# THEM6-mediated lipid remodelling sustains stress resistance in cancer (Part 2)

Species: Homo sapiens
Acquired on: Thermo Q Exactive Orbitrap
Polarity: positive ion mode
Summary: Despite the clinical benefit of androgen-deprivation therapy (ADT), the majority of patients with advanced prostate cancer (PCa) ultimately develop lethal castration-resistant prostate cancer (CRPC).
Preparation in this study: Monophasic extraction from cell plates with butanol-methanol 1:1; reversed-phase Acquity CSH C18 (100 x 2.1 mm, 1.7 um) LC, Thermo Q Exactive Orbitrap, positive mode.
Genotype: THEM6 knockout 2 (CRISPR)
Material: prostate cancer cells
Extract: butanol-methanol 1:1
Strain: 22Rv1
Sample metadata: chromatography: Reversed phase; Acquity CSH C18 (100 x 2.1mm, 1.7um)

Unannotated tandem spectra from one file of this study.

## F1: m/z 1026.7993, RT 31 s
# over 20%
441.272 459.277 529.325 546.348 590.374 617.370 678.434 766.497 784.500 810.515 872.552 898.574 943.574 987.597 1017.623

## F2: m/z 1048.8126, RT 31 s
# over 20%
441.269 503.312 529.323 547.334 573.352 574.354 590.376 634.406 679.419 723.451 766.487 782.239 898.544 920.548 969.595

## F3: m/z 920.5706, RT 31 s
# over 20%
441.268 520.336 766.481 833.052

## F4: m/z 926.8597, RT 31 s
# over 20%
426.626 502.320 524.877 899.204

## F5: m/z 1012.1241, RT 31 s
# over 20%
441.271 485.303 541.133 543.177 547.332 591.365 767.466 768.474 986.612

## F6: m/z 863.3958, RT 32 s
# over 20%
441.271 668.022
# 5 to 20%
707.528

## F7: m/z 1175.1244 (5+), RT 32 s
# over 20%
819.870 926.792 1162.088 1488.926 2127.288 2159.988 2475.960 2878.838 3012.142

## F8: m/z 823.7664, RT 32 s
# over 20%
502.326 543.033 684.255

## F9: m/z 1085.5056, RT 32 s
# over 20%
415.255 503.305 512.370 529.322 655.778 719.842 749.501 766.465 898.541 1030.637 1070.207

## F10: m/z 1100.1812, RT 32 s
# over 20%
541.466 775.718

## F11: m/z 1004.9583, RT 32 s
# over 20%
456.092

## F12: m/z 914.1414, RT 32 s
# over 20%
452.845 476.935 521.603 542.530 611.497

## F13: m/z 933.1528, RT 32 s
# over 20%
787.203

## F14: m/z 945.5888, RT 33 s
# over 20%
414.274 770.035

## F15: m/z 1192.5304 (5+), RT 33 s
# over 20%
411.752 431.585 443.608 541.323 759.324 1040.911 1163.739 1821.736 1996.753 4433.336

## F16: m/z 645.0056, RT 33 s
# over 20%
442.965 509.809

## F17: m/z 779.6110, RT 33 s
# over 20%
477.577 592.034 768.467

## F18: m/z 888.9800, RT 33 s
# over 20%
542.936 568.378

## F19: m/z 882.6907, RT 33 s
# over 20%
440.740 491.585 547.687 608.169 838.839

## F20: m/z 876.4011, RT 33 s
# over 20%
525.483 544.334 595.687 720.285

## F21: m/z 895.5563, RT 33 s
# over 20%
536.050 552.474 769.021

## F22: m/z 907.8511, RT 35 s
# over 20%
464.674 540.906 549.496 805.745

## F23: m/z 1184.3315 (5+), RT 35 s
# over 20%
543.589 882.286 1070.035 1245.525 2729.876 2896.755

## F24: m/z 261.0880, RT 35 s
# over 20%
261.089
# 5 to 20%
80.948 82.945 135.003
# up to 5%
220.020

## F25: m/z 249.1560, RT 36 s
# over 20%
118.086 191.040
# 5 to 20%
134.019
# up to 5%
80.948 132.077 184.157 214.004

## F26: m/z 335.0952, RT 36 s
# over 20%
80.948 82.945 90.977 169.986 335.094
# 5 to 20%
120.003 198.864 198.975 208.891 216.922 218.921 256.229 266.997 328.378
# up to 5%
60.005 170.073 314.285

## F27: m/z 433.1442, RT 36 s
# over 20%
104.107 158.964 226.951 228.956 280.092 374.037 375.041
# 5 to 20%
90.977 160.969 169.986 221.019 229.981 260.844
# up to 5%
198.975 297.968 328.850 379.159 386.812

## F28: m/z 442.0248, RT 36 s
# over 20%
374.037
# 5 to 20%
169.986
# up to 5%
237.973 396.019

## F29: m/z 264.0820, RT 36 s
# over 20%
134.019 246.071 264.082
# 5 to 20%
206.055 216.061 228.037
# up to 5%
135.977 146.982 162.013 164.930 168.964 190.009 196.878

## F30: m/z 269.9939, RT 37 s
# over 20%
134.019

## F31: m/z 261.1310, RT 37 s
# over 20%
261.131
# 5 to 20%
124.922 135.003 202.886
# up to 5%
164.930 186.912 192.999 220.897

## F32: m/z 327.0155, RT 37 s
# over 20%
122.924 191.040
# up to 5%
106.950 180.904 207.059

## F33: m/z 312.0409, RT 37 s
# over 20%
176.041 176.066 184.938 244.011
# 5 to 20%
164.930 168.963 176.009 176.029 186.912 228.037 244.870
# up to 5%
86.097 185.961 214.005 252.926

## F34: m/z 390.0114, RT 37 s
# over 20%
390.010
# 5 to 20%
185.960 207.059 254.899 264.082
# up to 5%
71.933 104.107 206.056 292.786 304.833 387.473

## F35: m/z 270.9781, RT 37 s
# over 20%
135.003 202.886
# 5 to 20%
186.912 220.897

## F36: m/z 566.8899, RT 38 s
# over 20%
226.951
# 5 to 20%
57.068 63.066 99.037 103.010 301.161 390.961 495.714 531.270 561.916

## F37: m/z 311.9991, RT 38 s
# over 20%
176.066 184.938 228.037 244.011
# 5 to 20%
164.930 168.964 176.008 176.029 176.043
# up to 5%
86.097 206.920 214.007 252.926 311.999

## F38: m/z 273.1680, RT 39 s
# over 20%
273.167
# up to 5%
204.883

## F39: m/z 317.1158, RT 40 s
# over 20%
168.963 180.904 196.878 202.885 228.037
# 5 to 20%
63.977 66.003 203.873 219.083 259.982 270.873

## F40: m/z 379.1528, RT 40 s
# over 20%
106.951 183.968 226.851 379.150
# 5 to 20%
51.917 86.021 245.786 255.283

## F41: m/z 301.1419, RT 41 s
# over 20%
180.904 301.139
# 5 to 20%
282.850
# up to 5%
115.136 164.929 176.984 184.073 186.912

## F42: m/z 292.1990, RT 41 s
# over 20%
118.086 175.119
# up to 5%
292.197

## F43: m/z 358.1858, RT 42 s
# over 20%
184.073
# 5 to 20%
175.119
# up to 5%
358.184

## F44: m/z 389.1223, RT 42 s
# over 20%
104.107 206.055
# 5 to 20%
146.982 389.122

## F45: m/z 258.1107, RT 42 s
# over 20%
104.107 258.110
# up to 5%
86.096 125.000 184.074

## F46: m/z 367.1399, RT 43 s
# over 20%
104.107 184.073
# 5 to 20%
367.139

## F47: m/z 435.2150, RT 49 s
# over 20%
435.217
# 5 to 20%
56.056 77.926 84.077 164.804 246.086 364.786 387.450

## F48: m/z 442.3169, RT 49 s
# over 20%
98.940 149.004 174.915 285.134 355.321

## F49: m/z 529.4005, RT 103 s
# over 20%
184.073
# up to 5%
529.395

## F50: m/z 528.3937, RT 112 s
# over 20%
104.107 184.073 528.394
# 5 to 20%
510.380
# up to 5%
86.096 87.911 170.188 407.020

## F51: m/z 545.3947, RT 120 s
# over 20%
104.107 184.073 545.394
# 5 to 20%
74.934 138.872 141.015 215.892 224.284 253.825 328.928 341.821 363.232 527.379 541.553

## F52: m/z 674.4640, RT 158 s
# over 20%
267.122 323.185 415.174 433.186 471.237 527.304
# 5 to 20%
58.894 77.876 112.924 375.124 387.210 434.128 489.249 543.035

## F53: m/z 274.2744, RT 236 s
# over 20%
274.274
# up to 5%
238.316

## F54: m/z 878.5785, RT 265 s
# over 20%
415.173 471.236 527.298 563.229
# 5 to 20%
84.935 87.908 103.904 369.240 463.193 619.283 675.345 705.905 731.415

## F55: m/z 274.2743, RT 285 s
# over 20%
274.274
# up to 5%
57.075 84.400 89.719 187.491

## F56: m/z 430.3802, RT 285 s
# over 20%
165.091 430.381
# 5 to 20%
164.084 205.123 252.918 311.295
# up to 5%
126.069 166.095 234.909 270.929 332.885 363.126

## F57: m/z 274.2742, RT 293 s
# over 20%
274.274
# up to 5%
128.052 236.083

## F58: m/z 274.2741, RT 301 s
# over 20%
274.274
# up to 5%
91.375

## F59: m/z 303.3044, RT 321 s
# over 20%
164.930 303.307
# 5 to 20%
171.926

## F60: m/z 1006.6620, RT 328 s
# over 20%
321.133 415.175 471.237 487.198 599.314 635.249 653.256
# 5 to 20%
122.896 377.196 469.185 525.247 527.304 543.256 581.306 691.319 709.314 711.442 836.416
